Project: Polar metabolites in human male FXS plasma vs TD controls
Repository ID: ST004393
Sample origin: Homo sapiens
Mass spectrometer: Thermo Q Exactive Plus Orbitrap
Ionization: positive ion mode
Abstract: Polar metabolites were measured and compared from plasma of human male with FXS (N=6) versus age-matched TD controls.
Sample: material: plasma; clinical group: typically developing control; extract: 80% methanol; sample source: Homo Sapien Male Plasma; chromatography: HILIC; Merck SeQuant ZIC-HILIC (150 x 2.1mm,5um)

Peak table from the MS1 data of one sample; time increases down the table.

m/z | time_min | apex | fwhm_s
203.102 | 8.10 | 3.9e5 | 13
966.048 | 8.10 | 2.6e5 | 16
365.086 | 8.10 | 1.3e5 | 10
349.108 | 8.10 | 1.2e5 | 6
339.373 | 8.10 | 1.2e5 | 38
238.176 | 8.10 | 1.0e5 | 33
164.128 | 8.10 | 9.4e4 | 7
119.085 | 8.10 | 8.8e4 | 58
979.496 | 8.12 | 4.8e5 | 10
980.496 | 8.12 | 2.3e5 | 16
148.004 | 8.12 | 1.9e5 | 13
130.033 | 8.12 | 1.2e5 | 10
167.118 | 8.12 | 1.1e5 | 9
231.153 | 8.12 | 1.1e5 | 14
134.117 | 8.12 | 1.1e5 | 71
158.117 | 8.12 | 8.6e4 | 20
254.149 | 8.12 | 8.1e4 | 20
80.050 | 8.15 | 3.7e5 | 18
268.186 | 8.15 | 2.7e5 | 36
198.123 | 8.15 | 2.6e5 | 27
315.114 | 8.15 | 2.5e5 | 13
331.092 | 8.15 | 2.4e5 | 11
181.097 | 8.15 | 2.3e5 | 68
147.095 | 8.15 | 2.1e5 | 13
250.176 | 8.15 | 2.1e5 | 30
294.060 | 8.15 | 1.8e5 | 11
210.072 | 8.15 | 1.3e5 | 13
160.181 | 8.15 | 1.2e5 | 38
182.081 | 8.15 | 1.1e5 | 18
980.386 | 8.17 | 4.3e5 | 6
191.040 | 8.17 | 2.8e5 | 14
130.098 | 8.17 | 2.1e5 | 21
291.118 | 8.17 | 1.7e5 | 14
147.133 | 8.17 | 1.7e5 | 11
130.040 | 8.17 | 1.5e5 | 20
118.134 | 8.17 | 1.5e5 | 40
986.499 | 8.17 | 1.1e5 | 14
85.029 | 8.20 | 3.5e5 | 18
263.123 | 8.20 | 2.5e5 | 21
112.039 | 8.20 | 2.1e5 | 11
79.042 | 8.20 | 2.0e5 | 27
881.947 | 8.20 | 2.0e5 | 17
236.139 | 8.20 | 1.8e5 | 26
277.061 | 8.20 | 1.2e5 | 18
138.055 | 8.20 | 1.0e5 | 16
106.099 | 8.20 | 1.0e5 | 26
279.093 | 8.20 | 1.0e5 | 14
118.065 | 8.20 | 8.8e4 | 16
110.027 | 8.20 | 8.6e4 | 13
980.162 | 8.22 | 5.1e5 | 10
980.275 | 8.22 | 3.9e5 | 7
169.986 | 8.22 | 3.3e5 | 14
294.202 | 8.22 | 3.3e5 | 41
128.018 | 8.22 | 2.2e5 | 9
193.154 | 8.22 | 2.0e5 | 53
664.116 | 8.22 | 1.8e5 | 10
881.848 | 8.22 | 1.7e5 | 14
315.127 | 8.22 | 1.6e5 | 10
124.041 | 8.22 | 1.2e5 | 16
95.013 | 8.22 | 9.8e4 | 10
225.053 | 8.24 | 4.4e5 | 14
191.186 | 8.24 | 2.8e5 | 44
979.384 | 8.24 | 2.7e5 | 11
111.044 | 8.24 | 2.0e5 | 34
140.070 | 8.24 | 1.6e5 | 31
293.145 | 8.24 | 1.5e5 | 10
119.118 | 8.24 | 1.4e5 | 56
151.096 | 8.24 | 1.3e5 | 13
164.092 | 8.24 | 1.1e5 | 13
82.014 | 8.24 | 1.0e5 | 13
103.087 | 8.27 | 4.9e5 | 13
255.097 | 8.27 | 3.9e5 | 18
147.068 | 8.27 | 3.7e5 | 14
173.092 | 8.27 | 3.5e5 | 16
576.192 | 8.27 | 3.1e5 | 9
218.128 | 8.27 | 3.0e5 | 16
146.092 | 8.27 | 2.7e5 | 11
180.113 | 8.27 | 2.6e5 | 17
189.123 | 8.27 | 2.5e5 | 18
179.118 | 8.27 | 2.3e5 | 50
225.087 | 8.27 | 1.6e5 | 14
129.139 | 8.27 | 1.6e5 | 40
225.123 | 8.27 | 1.5e5 | 14
147.057 | 8.27 | 1.3e5 | 18
82.066 | 8.27 | 1.1e5 | 16
273.108 | 8.27 | 1.1e5 | 18
196.144 | 8.27 | 9.8e4 | 23
135.092 | 8.27 | 9.1e4 | 11
128.118 | 8.29 | 4.9e5 | 51
110.060 | 8.29 | 3.5e5 | 40
170.129 | 8.29 | 3.0e5 | 53
142.134 | 8.29 | 2.6e5 | 48
87.056 | 8.29 | 2.5e5 | 16
179.154 | 8.29 | 2.5e5 | 16
381.079 | 8.29 | 2.4e5 | 11
210.124 | 8.29 | 2.0e5 | 13
210.196 | 8.29 | 2.0e5 | 108
239.102 | 8.29 | 1.9e5 | 11
195.122 | 8.29 | 1.4e5 | 16
118.082 | 8.29 | 1.3e5 | 9
120.081 | 8.29 | 1.0e5 | 13
184.108 | 8.29 | 1.0e5 | 9
191.102 | 8.29 | 9.9e4 | 13
99.056 | 8.29 | 9.8e4 | 25
126.074 | 8.29 | 9.6e4 | 21
213.087 | 8.29 | 8.1e4 | 10
193.097 | 8.31 | 3.2e5 | 21
456.059 | 8.31 | 2.4e5 | 6
316.190 | 8.31 | 2.0e5 | 7
279.159 | 8.31 | 1.1e5 | 75
125.082 | 8.31 | 9.6e4 | 24
477.113 | 8.34 | 4.4e5 | 10
132.102 | 8.34 | 4.0e5 | 99
199.071 | 8.34 | 1.4e5 | 9
197.128 | 8.34 | 1.2e5 | 10
360.149 | 8.34 | 1.1e5 | 7
112.051 | 8.34 | 9.3e4 | 9
139.050 | 8.34 | 8.7e4 | 13
547.119 | 8.36 | 4.7e5 | 10
262.139 | 8.36 | 1.9e5 | 7
428.275 | 8.36 | 1.4e5 | 7
197.092 | 8.36 | 1.2e5 | 13
195.076 | 8.36 | 1.2e5 | 10
222.116 | 8.36 | 1.2e5 | 13
198.079 | 8.36 | 8.0e4 | 17
255.037 | 8.39 | 1.7e5 | 9
416.373 | 8.39 | 1.6e5 | 17
175.086 | 8.39 | 1.0e5 | 13
317.084 | 8.41 | 3.1e5 | 41
463.098 | 8.41 | 1.8e5 | 9
219.097 | 8.46 | 2.5e5 | 13
683.062 | 8.48 | 3.1e5 | 13
507.048 | 8.48 | 2.3e5 | 16
331.238 | 8.48 | 1.9e5 | 17
88.039 | 8.48 | 1.6e5 | 24
174.127 | 8.48 | 1.4e5 | 77
134.045 | 8.50 | 2.5e5 | 14
464.081 | 8.50 | 1.4e5 | 10
699.029 | 8.53 | 5.1e5 | 13
451.044 | 8.53 | 3.6e5 | 13
73.565 | 8.53 | 3.1e5 | 11
235.031 | 8.53 | 2.8e5 | 13
125.985 | 8.53 | 2.6e5 | 13
77.801 | 8.53 | 2.1e5 | 7
305.064 | 8.53 | 2.0e5 | 14
81.996 | 8.53 | 1.4e5 | 11
82.760 | 8.55 | 4.8e5 | 16
310.071 | 8.55 | 4.5e5 | 14
186.539 | 8.55 | 4.4e5 | 8
376.064 | 8.55 | 4.2e5 | 13
73.452 | 8.55 | 4.2e5 | 11
818.110 | 8.55 | 3.8e5 | 8
214.518 | 8.55 | 3.8e5 | 11
488.074 | 8.55 | 3.0e5 | 11
266.081 | 8.55 | 2.6e5 | 17
845.073 | 8.55 | 2.4e5 | 17
676.056 | 8.55 | 2.0e5 | 14
370.530 | 8.55 | 1.9e5 | 11
977.141 | 8.55 | 1.8e5 | 7
146.044 | 8.55 | 1.8e5 | 14
212.985 | 8.55 | 1.6e5 | 16
205.512 | 8.55 | 1.5e5 | 8
140.000 | 8.55 | 1.3e5 | 10
71.678 | 8.55 | 1.1e5 | 8
293.065 | 8.57 | 5.1e5 | 11
171.959 | 8.57 | 4.9e5 | 14
975.141 | 8.57 | 3.7e5 | 11
293.134 | 8.57 | 3.4e5 | 18
292.934 | 8.57 | 3.1e5 | 13
680.054 | 8.57 | 2.9e5 | 14
991.619 | 8.57 | 2.4e5 | 13
435.066 | 8.57 | 1.9e5 | 16
244.999 | 8.57 | 1.8e5 | 10
180.044 | 8.57 | 1.2e5 | 21
623.135 | 8.60 | 4.0e5 | 14
374.075 | 8.60 | 3.8e5 | 14
293.149 | 8.60 | 3.5e5 | 17
350.518 | 8.60 | 2.9e5 | 10
77.801 | 8.60 | 2.2e5 | 7
293.050 | 8.62 | 4.1e5 | 17
293.139 | 8.62 | 2.6e5 | 10
284.092 | 8.62 | 2.4e5 | 17
175.031 | 8.62 | 2.3e5 | 7
76.040 | 8.62 | 2.1e5 | 10
130.933 | 8.62 | 1.5e5 | 14
137.046 | 8.62 | 1.4e5 | 20
478.098 | 8.64 | 3.2e5 | 11
131.053 | 8.64 | 1.7e5 | 6
213.094 | 8.64 | 1.3e5 | 10
293.042 | 8.67 | 1.9e5 | 16
354.029 | 8.67 | 1.9e5 | 7
235.092 | 8.67 | 1.5e5 | 40
171.076 | 8.67 | 1.1e5 | 13
269.100 | 8.67 | 1.0e5 | 31
153.077 | 8.69 | 3.4e5 | 10
107.061 | 8.69 | 2.4e5 | 46
292.114 | 8.69 | 1.8e5 | 20
210.196 | 8.69 | 1.2e5 | 106
166.086 | 8.69 | 6.8e4 | 10
205.118 | 8.71 | 1.3e5 | 63
449.052 | 8.71 | 8.0e4 | 8
908.784 | 8.74 | 3.5e5 | 7
959.495 | 8.74 | 3.0e5 | 11
164.092 | 8.74 | 1.1e5 | 33
959.605 | 8.76 | 4.4e5 | 13
908.940 | 8.76 | 3.6e5 | 10
908.833 | 8.76 | 2.8e5 | 26
131.081 | 8.76 | 9.5e4 | 11
173.092 | 8.76 | 9.4e4 | 13
124.076 | 8.76 | 9.2e4 | 91
959.325 | 8.79 | 5.0e5 | 18
959.435 | 8.79 | 4.5e5 | 10
506.140 | 8.79 | 2.2e5 | 13
685.048 | 8.79 | 2.0e5 | 13
141.066 | 8.79 | 1.9e5 | 21
262.050 | 8.79 | 1.7e5 | 16
134.045 | 8.79 | 1.2e5 | 7
959.381 | 8.81 | 3.8e5 | 27
347.017 | 8.81 | 3.6e5 | 36
334.082 | 8.81 | 1.5e5 | 11
966.549 | 8.83 | 3.8e5 | 9
909.098 | 8.83 | 2.0e5 | 24
98.060 | 8.83 | 2.0e5 | 16
966.773 | 8.86 | 3.9e5 | 10
966.272 | 8.86 | 2.4e5 | 27
206.024 | 8.86 | 1.6e5 | 21
214.099 | 8.86 | 1.2e5 | 31
277.062 | 8.86 | 1.1e5 | 46
393.056 | 8.86 | 1.0e5 | 21
130.097 | 8.86 | 8.1e4 | 6
915.575 | 8.88 | 4.2e5 | 14
863.695 | 8.88 | 3.4e5 | 21
959.549 | 8.88 | 3.0e5 | 14
869.897 | 8.88 | 2.8e5 | 16
908.888 | 8.88 | 2.6e5 | 10
870.095 | 8.88 | 2.3e5 | 10
286.103 | 8.88 | 2.0e5 | 10
73.453 | 8.88 | 1.1e5 | 10
961.489 | 8.88 | 1.1e5 | 9
314.095 | 8.88 | 9.7e4 | 13
212.105 | 8.88 | 7.4e4 | 14
915.787 | 8.90 | 3.8e5 | 19
915.524 | 8.90 | 3.7e5 | 10
869.946 | 8.90 | 2.7e5 | 19
915.840 | 8.90 | 2.7e5 | 16
870.046 | 8.90 | 1.8e5 | 14
959.826 | 8.90 | 1.1e5 | 24
212.212 | 8.90 | 8.3e4 | 72
966.718 | 8.93 | 3.6e5 | 17
153.066 | 8.93 | 8.8e4 | 65
355.073 | 8.93 | 8.6e4 | 16
191.102 | 8.93 | 8.2e4 | 19
966.328 | 8.95 | 3.3e5 | 18
351.012 | 8.95 | 2.6e5 | 11
966.439 | 8.97 | 3.4e5 | 13
307.113 | 8.97 | 2.7e5 | 14
959.213 | 8.97 | 2.2e5 | 26
302.019 | 8.97 | 1.5e5 | 17
105.045 | 8.97 | 8.5e4 | 47
863.594 | 9.00 | 3.1e5 | 13
914.941 | 9.00 | 1.9e5 | 10
284.197 | 9.00 | 1.3e5 | 20
277.199 | 9.00 | 9.7e4 | 73
344.014 | 9.00 | 7.1e4 | 11
188.092 | 9.00 | 6.5e4 | 13
119.085 | 9.00 | 6.4e4 | 9
168.069 | 9.02 | 4.2e5 | 39
966.663 | 9.02 | 2.9e5 | 24
909.046 | 9.02 | 2.7e5 | 26
915.891 | 9.02 | 1.7e5 | 10
222.116 | 9.02 | 1.3e5 | 33
205.082 | 9.05 | 1.1e5 | 11
314.095 | 9.05 | 8.1e4 | 13
489.114 | 9.05 | 7.3e4 | 9
212.043 | 9.07 | 1.5e5 | 10
428.275 | 9.07 | 1.5e5 | 36
959.157 | 9.09 | 1.3e5 | 7
245.113 | 9.09 | 9.5e4 | 16
112.095 | 9.09 | 5.1e4 | 13
176.066 | 9.12 | 4.8e5 | 10
316.190 | 9.12 | 1.7e5 | 14
132.077 | 9.12 | 1.3e5 | 26
124.041 | 9.12 | 1.1e5 | 14
915.944 | 9.12 | 1.1e5 | 14
133.076 | 9.12 | 9.3e4 | 69
375.008 | 9.12 | 8.3e4 | 12
305.145 | 9.12 | 8.2e4 | 10
199.108 | 9.12 | 7.5e4 | 62
170.092 | 9.12 | 6.7e4 | 20
182.092 | 9.12 | 6.5e4 | 23
194.093 | 9.12 | 6.2e4 | 58
122.077 | 9.12 | 4.3e4 | 9
118.082 | 9.14 | 9.8e4 | 81
136.087 | 9.14 | 7.6e4 | 63
367.991 | 9.14 | 6.9e4 | 6
161.165 | 9.14 | 6.7e4 | 55
140.070 | 9.14 | 6.7e4 | 19
902.361 | 9.14 | 6.6e4 | 9
72.045 | 9.14 | 6.4e4 | 53
191.081 | 9.14 | 5.4e4 | 16
239.106 | 9.17 | 2.5e5 | 83
320.034 | 9.17 | 2.1e5 | 14
144.113 | 9.17 | 1.6e5 | 102
139.106 | 9.17 | 1.0e5 | 76
869.797 | 9.17 | 9.3e4 | 12
211.107 | 9.17 | 8.3e4 | 61
119.085 | 9.17 | 6.7e4 | 14
138.055 | 9.17 | 6.4e4 | 61
909.261 | 9.17 | 5.2e4 | 7
168.065 | 9.17 | 5.1e4 | 32
255.046 | 9.19 | 1.1e5 | 12
142.086 | 9.19 | 6.6e4 | 22
140.126 | 9.19 | 4.8e4 | 14
214.032 | 9.21 | 2.4e5 | 13
208.144 | 9.21 | 9.7e4 | 93
161.128 | 9.21 | 8.7e4 | 62
118.091 | 9.21 | 7.9e4 | 16
916.627 | 9.21 | 7.4e4 | 20
105.106 | 9.21 | 7.1e4 | 39
112.076 | 9.21 | 6.6e4 | 56
105.110 | 9.21 | 5.4e4 | 9
271.023 | 9.24 | 2.1e5 | 12
571.068 | 9.24 | 9.2e4 | 12
192.050 | 9.24 | 8.6e4 | 12
160.097 | 9.24 | 7.5e4 | 61
138.066 | 9.24 | 6.1e4 | 25
870.148 | 9.24 | 4.8e4 | 10
959.269 | 9.26 | 2.2e5 | 10
915.416 | 9.26 | 1.1e5 | 19
869.898 | 9.26 | 1.1e5 | 9
151.983 | 9.26 | 1.0e5 | 9
189.123 | 9.26 | 9.1e4 | 63
231.061 | 9.26 | 6.2e4 | 7
163.133 | 9.26 | 6.0e4 | 16
916.365 | 9.26 | 4.7e4 | 12
304.026 | 9.29 | 1.1e5 | 16
365.105 | 9.29 | 8.2e4 | 51
142.134 | 9.29 | 7.7e4 | 55
358.218 | 9.29 | 6.2e4 | 14
250.051 | 9.31 | 4.2e5 | 56
234.077 | 9.31 | 4.1e5 | 58
280.186 | 9.31 | 3.0e5 | 46
249.045 | 9.31 | 2.1e5 | 10
284.994 | 9.31 | 1.9e5 | 14
909.046 | 9.31 | 1.8e5 | 9
285.020 | 9.31 | 1.3e5 | 12
183.080 | 9.31 | 1.3e5 | 97
320.004 | 9.31 | 1.2e5 | 13
146.129 | 9.31 | 1.1e5 | 66
268.186 | 9.31 | 1.1e5 | 48
235.092 | 9.31 | 1.0e5 | 12
856.989 | 9.31 | 8.8e4 | 10
265.008 | 9.31 | 8.2e4 | 6
250.176 | 9.31 | 7.7e4 | 43
979.942 | 9.31 | 7.2e4 | 23
164.128 | 9.31 | 6.9e4 | 52
282.202 | 9.31 | 6.5e4 | 39
119.060 | 9.31 | 5.5e4 | 17
130.123 | 9.31 | 4.8e4 | 12
118.083 | 9.33 | 8.3e4 | 17
169.133 | 9.33 | 4.8e4 | 27
191.186 | 9.36 | 1.5e5 | 46
979.831 | 9.36 | 1.1e5 | 10
241.154 | 9.36 | 8.3e4 | 59
119.085 | 9.36 | 8.1e4 | 42
170.096 | 9.36 | 7.1e4 | 58
186.196 | 9.36 | 7.0e4 | 55
134.118 | 9.36 | 5.3e4 | 22
122.096 | 9.36 | 5.0e4 | 10
915.574 | 9.38 | 1.8e5 | 7
129.139 | 9.38 | 9.5e4 | 39
959.601 | 9.38 | 7.7e4 | 23
79.042 | 9.38 | 7.4e4 | 66
168.113 | 9.38 | 6.5e4 | 56
143.118 | 9.38 | 6.2e4 | 48
112.112 | 9.38 | 6.1e4 | 35
129.055 | 9.38 | 5.2e4 | 35
180.044 | 9.38 | 5.0e4 | 19
298.197 | 9.38 | 4.2e4 | 17
89.108 | 9.41 | 1.7e5 | 56
869.997 | 9.41 | 1.4e5 | 33
159.149 | 9.41 | 1.4e5 | 65
908.886 | 9.41 | 1.3e5 | 27
915.890 | 9.41 | 1.3e5 | 14
166.086 | 9.41 | 9.6e4 | 71
152.070 | 9.41 | 8.4e4 | 53
103.123 | 9.41 | 5.8e4 | 32
966.272 | 9.43 | 1.7e5 | 16
132.149 | 9.43 | 1.4e5 | 95
222.181 | 9.43 | 9.4e4 | 49
326.228 | 9.43 | 7.3e4 | 33
204.087 | 9.43 | 4.8e4 | 16
88.073 | 9.45 | 9.9e4 | 97
101.108 | 9.45 | 8.0e4 | 62
160.181 | 9.45 | 7.7e4 | 38
184.108 | 9.45 | 6.1e4 | 58
119.060 | 9.45 | 5.8e4 | 22
142.026 | 9.45 | 4.5e4 | 9
193.154 | 9.48 | 1.1e5 | 107
105.122 | 9.48 | 1.0e5 | 43
